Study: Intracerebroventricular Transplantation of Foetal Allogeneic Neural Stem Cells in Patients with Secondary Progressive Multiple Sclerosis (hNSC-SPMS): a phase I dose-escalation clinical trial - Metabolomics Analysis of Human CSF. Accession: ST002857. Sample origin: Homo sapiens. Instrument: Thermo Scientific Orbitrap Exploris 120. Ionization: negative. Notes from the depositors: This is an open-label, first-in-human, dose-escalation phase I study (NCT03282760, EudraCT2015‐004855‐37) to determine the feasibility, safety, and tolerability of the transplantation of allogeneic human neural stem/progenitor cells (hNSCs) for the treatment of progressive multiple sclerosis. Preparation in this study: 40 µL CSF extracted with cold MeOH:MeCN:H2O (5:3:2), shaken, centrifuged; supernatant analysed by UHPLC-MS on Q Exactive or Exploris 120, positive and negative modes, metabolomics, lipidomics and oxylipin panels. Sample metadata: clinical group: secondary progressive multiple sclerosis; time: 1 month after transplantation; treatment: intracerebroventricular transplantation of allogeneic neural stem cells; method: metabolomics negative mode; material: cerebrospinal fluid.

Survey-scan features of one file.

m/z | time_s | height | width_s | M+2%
646.877 | 44 | 5.3e5 | 5 | -
392.938 | 44 | 5.3e5 | 5 | -
818.899 | 44 | 4.4e5 | 5 | -
705.925 | 44 | 4.2e5 | 6 | -
696.932 | 44 | 4.1e5 | 7 | -
483.966 | 44 | 4.0e5 | 4 | -
950.928 | 44 | 3.4e5 | 6 | -
570.941 | 44 | 3.3e5 | 6 | -
673.950 | 44 | 3.3e5 | 4 | -
347.020 | 44 | 3.3e5 | 8 | -
671.905 | 44 | 3.1e5 | 3 | -
658.000 | 44 | 3.1e5 | 8 | -
624.932 | 44 | 2.8e5 | 6 | -
517.956 | 44 | 2.7e5 | 7 | -
495.946 | 44 | 2.7e5 | 6 | -
736.924 | 44 | 2.6e5 | 7 | -
802.896 | 44 | 2.5e5 | 7 | -
884.899 | 44 | 2.2e5 | 2 | -
497.963 | 44 | 2.2e5 | 6 | -
664.420 | 44 | 2.1e5 | 1 | -
304.940 | 44 | 2.0e5 | 6 | -
420.933 | 44 | 2.0e5 | 2 | -
505.473 | 44 | 1.9e5 | 6 | -
870.940 | 44 | 1.5e5 | 4 | -
622.916 | 45 | 1.2e6 | 7 | -
528.932 | 45 | 6.6e5 | 6 | -
614.929 | 45 | 3.9e5 | 7 | -
603.928 | 45 | 3.7e5 | 5 | -
850.876 | 45 | 2.7e5 | 5 | -
638.890 | 45 | 2.6e5 | 3 | -
562.926 | 45 | 2.6e5 | 7 | -
577.921 | 45 | 2.5e5 | 6 | -
597.917 | 45 | 2.5e5 | 4 | -
524.939 | 45 | 2.5e5 | 7 | -
138.999 | 45 | 2.4e5 | 5 | -
690.903 | 45 | 2.2e5 | 7 | -
615.908 | 45 | 2.2e5 | 6 | -
619.955 | 45 | 2.2e5 | 2 | -
316.985 | 45 | 1.9e5 | 6 | -
529.434 | 45 | 1.9e5 | 2 | -
894.901 | 45 | 1.5e5 | 4 | -
397.975 | 45 | 1.5e5 | 4 | -
728.880 | 45 | 6.1e5 | 7 | -
466.954 | 45 | 5.6e5 | 8 | -
581.915 | 45 | 3.5e5 | 6 | -
507.927 | 45 | 3.4e5 | 5 | -
638.919 | 45 | 2.8e5 | 4 | -
932.879 | 45 | 2.5e5 | 6 | -
908.860 | 45 | 2.3e5 | 5 | -
863.865 | 45 | 2.2e5 | 2 | -
627.936 | 45 | 2.0e5 | 5 | -
570.436 | 45 | 1.9e5 | 6 | -
781.862 | 45 | 1.5e5 | 2 | -
762.876 | 45 | 1.4e5 | 3 | -
84.991 | 45 | 1.3e6 | 8 | -
577.949 | 45 | 1.1e6 | 6 | -
182.989 | 45 | 1.0e6 | 6 | -
651.937 | 45 | 9.0e5 | 6 | -
143.021 | 45 | 8.9e5 | 9 | -
493.994 | 45 | 7.6e5 | 7 | -
569.934 | 45 | 6.3e5 | 7 | -
683.914 | 45 | 5.4e5 | 6 | -
644.929 | 45 | 4.6e5 | 4 | -
451.983 | 45 | 4.0e5 | 7 | -
720.922 | 45 | 3.4e5 | 6 | -
585.936 | 45 | 3.4e5 | 6 | -
607.472 | 45 | 3.3e5 | 6 | -
128.005 | 45 | 3.2e5 | 9 | -
736.896 | 45 | 3.0e5 | 5 | -
654.921 | 45 | 2.9e5 | 7 | -
686.870 | 45 | 2.9e5 | 5 | -
634.897 | 45 | 2.8e5 | 6 | -
654.893 | 45 | 2.6e5 | 6 | -
691.901 | 45 | 2.4e5 | 5 | -
521.925 | 45 | 2.1e5 | 6 | -
287.977 | 45 | 2.0e5 | 5 | -
220.945 | 45 | 2.0e5 | 5 | -
115.001 | 45 | 1.8e5 | 3 | -
183.014 | 45 | 1.8e5 | 6 | -
709.892 | 45 | 1.7e5 | 2 | -
566.972 | 45 | 1.7e5 | 3 | -
556.944 | 45 | 1.1e6 | 8 | -
557.953 | 45 | 1.1e6 | 6 | -
100.986 | 45 | 6.9e5 | 12 | -
504.971 | 45 | 6.6e5 | 6 | -
182.013 | 45 | 5.4e5 | 8 | -
533.986 | 45 | 4.7e5 | 7 | -
765.917 | 45 | 4.4e5 | 6 | -
560.909 | 45 | 2.4e5 | 4 | -
826.858 | 45 | 2.0e5 | 4 | -
256.236 | 45 | 1.5e5 | 2 | -
610.935 | 46 | 1.0e6 | 7 | -
630.932 | 46 | 8.7e5 | 6 | -
660.454 | 46 | 4.0e5 | 6 | -
716.900 | 46 | 3.9e5 | 5 | -
475.950 | 46 | 3.6e5 | 5 | -
787.928 | 46 | 3.4e5 | 6 | -
675.898 | 46 | 3.1e5 | 5 | -
611.437 | 46 | 2.9e5 | 6 | -
509.944 | 46 | 2.8e5 | 7 | -
779.914 | 46 | 2.7e5 | 6 | -
544.935 | 46 | 2.5e5 | 4 | -
517.453 | 46 | 2.4e5 | 4 | -
609.898 | 46 | 2.1e5 | 3 | -
791.895 | 46 | 2.0e5 | 3 | -
789.878 | 46 | 1.8e5 | 4 | -
590.432 | 46 | 1.7e5 | 3 | -
93.021 | 46 | 1.5e5 | 8 | -
618.951 | 46 | 1.2e6 | 6 | -
606.970 | 46 | 1.0e6 | 6 | -
671.933 | 46 | 8.8e5 | 6 | -
663.918 | 46 | 7.2e5 | 5 | -
524.967 | 46 | 7.1e5 | 6 | -
566.471 | 46 | 3.9e5 | 4 | -
630.903 | 46 | 3.2e5 | 5 | -
839.904 | 46 | 3.0e5 | 6 | -
851.884 | 46 | 2.8e5 | 5 | -
820.916 | 46 | 2.6e5 | 5 | -
537.450 | 46 | 2.3e5 | 6 | -
732.902 | 46 | 2.2e5 | 6 | -
494.995 | 46 | 1.8e5 | 8 | -
577.010 | 46 | 1.7e5 | 3 | -
904.866 | 46 | 1.5e5 | 4 | -
814.906 | 46 | 1.5e5 | 4 | -
428.977 | 46 | 1.3e5 | 4 | -
142.996 | 46 | 6.2e5 | 8 | -
589.930 | 46 | 5.6e5 | 6 | -
579.966 | 46 | 5.0e5 | 4 | -
757.901 | 46 | 4.6e5 | 6 | -
724.915 | 46 | 3.9e5 | 6 | -
806.919 | 46 | 3.8e5 | 4 | -
578.451 | 46 | 3.5e5 | 6 | -
538.965 | 46 | 3.2e5 | 7 | -
618.923 | 46 | 3.1e5 | 4 | -
650.899 | 46 | 2.9e5 | 4 | -
693.440 | 46 | 2.8e5 | 6 | -
769.881 | 46 | 2.5e5 | 5 | -
672.435 | 46 | 2.2e5 | 6 | -
613.891 | 46 | 1.6e5 | 1 | -
765.888 | 46 | 1.6e5 | 4 | -
662.908 | 47 | 7.4e5 | 7 | -
712.935 | 47 | 6.9e5 | 6 | -
626.938 | 47 | 3.8e5 | 6 | -
601.911 | 47 | 3.3e5 | 7 | -
768.873 | 47 | 3.0e5 | 7 | -
652.439 | 47 | 2.9e5 | 6 | -
772.906 | 47 | 2.8e5 | 6 | -
553.959 | 47 | 2.6e5 | 6 | -
832.897 | 47 | 2.5e5 | 3 | -
818.870 | 47 | 2.3e5 | 5 | -
525.469 | 47 | 2.2e5 | 6 | -
412.992 | 47 | 1.8e5 | 6 | -
787.424 | 47 | 1.8e5 | 2 | -
860.937 | 47 | 1.7e5 | 5 | -
845.967 | 47 | 1.6e5 | 3 | -
892.886 | 47 | 4.8e5 | 6 | -
606.942 | 47 | 4.6e5 | 3 | -
777.897 | 47 | 3.7e5 | 6 | -
655.959 | 47 | 3.5e5 | 3 | -
734.442 | 47 | 3.0e5 | 3 | -
679.920 | 47 | 2.6e5 | 6 | -
565.969 | 47 | 1.1e6 | 6 | -
659.952 | 47 | 9.6e5 | 6 | -
642.912 | 47 | 4.0e5 | 6 | -
714.952 | 47 | 3.3e5 | 3 | -
659.925 | 47 | 3.2e5 | 7 | -
565.940 | 47 | 3.0e5 | 6 | -
778.935 | 47 | 2.5e5 | 7 | -
834.844 | 47 | 2.2e5 | 5 | -
871.881 | 47 | 2.1e5 | 2 | -
127.038 | 47 | 1.9e5 | 7 | -
811.889 | 47 | 1.9e5 | 2 | -
912.884 | 47 | 1.8e5 | 2 | -
745.920 | 47 | 6.3e5 | 6 | -
908.918 | 47 | 4.8e5 | 7 | -
599.456 | 47 | 3.9e5 | 7 | -
664.925 | 47 | 3.6e5 | 3 | -
741.928 | 47 | 3.5e5 | 2 | -
782.957 | 47 | 3.1e5 | 3 | -
900.873 | 47 | 2.7e5 | 6 | -
729.975 | 47 | 2.1e5 | 3 | -
664.419 | 47 | 2.1e5 | 2 | -
705.421 | 47 | 1.9e5 | 3 | -
635.991 | 47 | 1.8e5 | 3 | -
529.434 | 47 | 1.7e5 | 3 | -
855.907 | 47 | 1.7e5 | 2 | -
859.901 | 47 | 1.6e5 | 5 | -
974.889 | 47 | 1.5e5 | 4 | -
494.949 | 47 | 1.5e5 | 4 | -
786.922 | 48 | 1.3e6 | 7 | -
586.974 | 48 | 1.2e6 | 6 | -
403.000 | 48 | 9.4e5 | 4 | -
692.938 | 48 | 8.9e5 | 6 | -
647.972 | 48 | 8.0e5 | 4 | -
733.940 | 48 | 6.4e5 | 5 | -
721.958 | 48 | 6.3e5 | 6 | -
700.954 | 48 | 6.2e5 | 6 | -
688.973 | 48 | 5.8e5 | 2 | -
753.936 | 48 | 4.9e5 | 6 | -
591.947 | 48 | 4.7e5 | 6 | -
619.453 | 48 | 4.5e5 | 5 | -
926.967 | 48 | 4.2e5 | 3 | -
685.931 | 48 | 4.1e5 | 4 | -
798.903 | 48 | 3.6e5 | 6 | -
803.960 | 48 | 3.4e5 | 2 | -
726.933 | 48 | 3.4e5 | 3 | -
628.477 | 48 | 3.2e5 | 4 | -
688.945 | 48 | 3.2e5 | 4 | -
594.990 | 48 | 2.9e5 | 4 | -
681.460 | 48 | 2.9e5 | 5 | -
847.920 | 48 | 2.8e5 | 5 | -
712.963 | 48 | 2.6e5 | 8 | -
860.995 | 48 | 2.6e5 | 3 | -
661.969 | 48 | 2.5e5 | 6 | -
746.423 | 48 | 2.4e5 | 6 | -
884.899 | 48 | 2.4e5 | 3 | -
713.436 | 48 | 2.3e5 | 6 | -
471.034 | 48 | 2.2e5 | 6 | -
754.438 | 48 | 2.2e5 | 3 | -
684.416 | 48 | 2.1e5 | 4 | -
213.086 | 48 | 1.9e5 | 3 | -
749.943 | 48 | 1.9e5 | 2 | -
689.475 | 48 | 1.9e5 | 1 | -
766.418 | 48 | 1.8e5 | 3 | -
835.939 | 48 | 1.7e5 | 4 | -
702.971 | 48 | 1.7e5 | 2 | -
900.903 | 48 | 1.6e5 | 2 | -
598.913 | 48 | 1.5e5 | 4 | -
847.892 | 48 | 1.4e5 | 2 | -
823.931 | 48 | 1.4e5 | 2 | -
754.973 | 48 | 1.3e5 | 2 | -
463.969 | 48 | 1.1e5 | 2 | -
762.961 | 48 | 1.3e6 | 7 | 12
696.989 | 48 | 1.2e6 | 7 | -
639.956 | 48 | 1.2e6 | 6 | -
627.976 | 48 | 9.9e5 | 4 | -
545.973 | 48 | 9.9e5 | 6 | -
485.003 | 48 | 7.5e5 | 2 | -
844.964 | 48 | 7.4e5 | 7 | -
668.977 | 48 | 7.0e5 | 2 | -
774.942 | 48 | 5.1e5 | 4 | -
778.992 | 48 | 5.1e5 | 8 | -
827.923 | 48 | 5.1e5 | 3 | -
594.961 | 48 | 4.5e5 | 5 | -
667.940 | 48 | 4.3e5 | 7 | -
524.996 | 48 | 4.2e5 | 7 | -
715.038 | 48 | 4.2e5 | 2 | -
794.938 | 48 | 4.2e5 | 4 | -
587.476 | 48 | 4.0e5 | 4 | -
741.955 | 48 | 4.0e5 | 3 | -
815.943 | 48 | 3.8e5 | 2 | -
708.941 | 48 | 3.7e5 | 5 | -
700.926 | 48 | 3.6e5 | 2 | -
672.971 | 48 | 3.3e5 | 8 | -
880.906 | 48 | 3.2e5 | 3 | -
966.959 | 48 | 2.7e5 | 6 | -
794.910 | 48 | 2.7e5 | 6 | -
782.929 | 48 | 2.7e5 | 3 | -
546.474 | 48 | 2.7e5 | 6 | -
696.960 | 48 | 2.6e5 | 1 | -
738.914 | 48 | 2.5e5 | 6 | -
649.009 | 48 | 2.3e5 | 4 | -
885.961 | 48 | 2.2e5 | 4 | -
755.954 | 48 | 2.1e5 | 3 | -
770.948 | 48 | 2.0e5 | 2 | -
640.935 | 48 | 1.8e5 | 3 | -
794.965 | 48 | 1.8e5 | 4 | -
619.930 | 48 | 1.8e5 | 3 | -
742.458 | 48 | 1.7e5 | 4 | -
808.935 | 48 | 1.5e5 | 2 | -
785.885 | 48 | 1.5e5 | 4 | -
868.925 | 48 | 7.9e5 | 6 | -
709.979 | 48 | 4.2e5 | 2 | -
647.944 | 48 | 4.2e5 | 3 | -
635.963 | 48 | 3.2e5 | 3 | -
573.956 | 48 | 3.2e5 | 6 | -
729.947 | 48 | 2.9e5 | 3 | -
753.908 | 48 | 2.7e5 | 5 | -
856.945 | 48 | 2.4e5 | 2 | -
921.907 | 48 | 2.4e5 | 3 | -
761.923 | 48 | 2.3e5 | 5 | -
767.934 | 48 | 2.3e5 | 6 | -
835.911 | 48 | 1.9e5 | 2 | -
388.984 | 48 | 1.7e5 | 5 | -
320.997 | 48 | 4.9e5 | 8 | -
640.458 | 48 | 4.4e5 | 6 | -
227.101 | 48 | 3.7e5 | 4 | -
740.003 | 48 | 2.1e5 | 4 | -
582.922 | 48 | 1.9e5 | 1 | -
586.934 | 48 | 1.6e5 | 2 | -
633.450 | 48 | 1.5e5 | 1 | -
966.902 | 48 | 1.4e5 | 2 | -
744.854 | 48 | 1.2e5 | 2 | -
590.968 | 49 | 7.0e5 | 7 | -
156.991 | 49 | 5.9e5 | 9 | -
194.103 | 49 | 3.8e5 | 5 | -
255.107 | 49 | 1.6e5 | 5 | -
720.893 | 49 | 2.5e5 | 7 | -
671.905 | 49 | 2.4e5 | 2 | -
638.890 | 49 | 1.8e5 | 2 | -
678.883 | 49 | 1.4e5 | 2 | -
114.980 | 49 | 1.4e5 | 3 | -
784.845 | 49 | 1.3e5 | 2 | -
729.886 | 49 | 1.2e5 | 1 | -
730.895 | 49 | 9.7e4 | 1 | -
344.958 | 49 | 6.1e5 | 8 | -
560.909 | 49 | 2.1e5 | 1 | -
608.900 | 49 | 1.8e5 | 5 | -
597.917 | 49 | 1.8e5 | 2 | -
662.852 | 49 | 1.4e5 | 1 | -
572.890 | 49 | 1.2e5 | 1 | -
792.834 | 49 | 1.1e5 | 2 | -
330.989 | 49 | 9.6e4 | 1 | -
434.949 | 50 | 1.3e6 | 9 | -
215.033 | 50 | 8.1e5 | 1 | -
262.955 | 50 | 6.1e5 | 3 | -
173.009 | 50 | 4.7e5 | 1 | -
384.951 | 50 | 3.9e5 | 2 | -
532.926 | 50 | 3.8e5 | 6 | -
450.923 | 50 | 3.4e5 | 2 | -
490.915 | 50 | 2.9e5 | 2 | -
556.887 | 50 | 2.7e5 | 2 | -
502.936 | 50 | 2.6e5 | 2 | -
217.030 | 50 | 2.5e5 | 1 | -
572.918 | 50 | 2.4e5 | 8 | -
94.981 | 50 | 2.4e5 | 3 | -
752.841 | 50 | 2.0e5 | 2 | -
710.831 | 50 | 1.8e5 | 2 | -
596.879 | 50 | 1.6e5 | 1 | -
526.897 | 50 | 1.4e5 | 2 | -
776.802 | 50 | 1.3e5 | 2 | -
552.894 | 50 | 1.2e5 | 1 | -
492.907 | 50 | 1.0e5 | 3 | -
632.861 | 50 | 1.0e5 | 1 | -
508.939 | 50 | 9.9e4 | 1 | -
620.840 | 50 | 9.6e4 | 2 | -
176.984 | 50 | 8.7e4 | 4 | -
392.938 | 50 | 1.1e6 | 2 | -
474.941 | 50 | 8.3e5 | 2 | -
226.996 | 50 | 8.0e5 | 2 | -
208.986 | 50 | 5.3e5 | 1 | -
564.874 | 50 | 4.5e5 | 2 | -
302.948 | 50 | 3.5e5 | 3 | -
604.867 | 50 | 3.5e5 | 2 | -
588.835 | 50 | 3.4e5 | 2 | -
368.919 | 50 | 3.2e5 | 3 | -
670.839 | 50 | 2.6e5 | 2 | -
228.993 | 50 | 2.6e5 | 1 | -
420.933 | 50 | 2.4e5 | 3 | -
628.828 | 50 | 2.3e5 | 2 | -
408.912 | 50 | 2.3e5 | 3 | -
142.999 | 50 | 2.2e5 | 1 | -
580.848 | 50 | 2.1e5 | 2 | -
474.884 | 50 | 1.8e5 | 2 | -
694.800 | 50 | 1.6e5 | 2 | -
287.977 | 50 | 1.5e5 | 3 | -
426.935 | 50 | 1.2e5 | 2 | -
531.888 | 50 | 1.2e5 | 1 | -
882.767 | 50 | 1.2e5 | 1 | -
330.943 | 50 | 9.5e4 | 2 | -
768.816 | 50 | 8.5e4 | 2 | -
550.858 | 50 | 6.8e4 | 1 | -
458.910 | 50 | 6.9e5 | 2 | -
498.902 | 50 | 5.0e5 | 2 | -
173.104 | 50 | 4.5e5 | 5 | -
334.896 | 50 | 4.3e5 | 2 | -
400.868 | 50 | 3.7e5 | 2 | -
482.871 | 50 | 3.7e5 | 2 | -
272.958 | 50 | 3.6e5 | 3 | -
522.864 | 50 | 3.3e5 | 2 | -
190.955 | 50 | 2.9e5 | 4 | -
612.796 | 50 | 2.6e5 | 2 | -
338.930 | 50 | 2.6e5 | 2 | -
326.909 | 50 | 2.5e5 | 3 | -
546.825 | 50 | 2.1e5 | 2 | -
344.932 | 50 | 1.9e5 | 3 | -
432.873 | 50 | 1.9e5 | 2 | -
604.809 | 50 | 1.9e5 | 1 | -
652.789 | 50 | 1.8e5 | 2 | -
145.098 | 50 | 1.7e5 | 6 | -
734.792 | 50 | 1.6e5 | 1 | -
378.922 | 50 | 1.5e5 | 2 | -
460.925 | 50 | 1.5e5 | 2 | -
538.837 | 50 | 1.5e5 | 1 | -
628.770 | 50 | 1.5e5 | 2 | -
718.761 | 50 | 1.3e5 | 2 | -
296.919 | 50 | 1.3e5 | 2 | -
498.845 | 50 | 1.3e5 | 2 | -
256.927 | 50 | 1.3e5 | 3 | -
144.975 | 50 | 1.3e5 | 4 | -
686.812 | 50 | 1.2e5 | 2 | -
644.802 | 50 | 1.0e5 | 2 | -
180.952 | 50 | 9.9e4 | 2 | -
824.725 | 50 | 9.3e4 | 2 | -
145.062 | 50 | 8.2e4 | 7 | -
131.083 | 50 | 8.2e4 | 4 | -
135.043 | 50 | 8.0e4 | 66 | -
792.776 | 50 | 7.9e4 | 2 | -
484.886 | 50 | 7.7e4 | 2 | -
734.735 | 50 | 7.7e4 | 1 | -
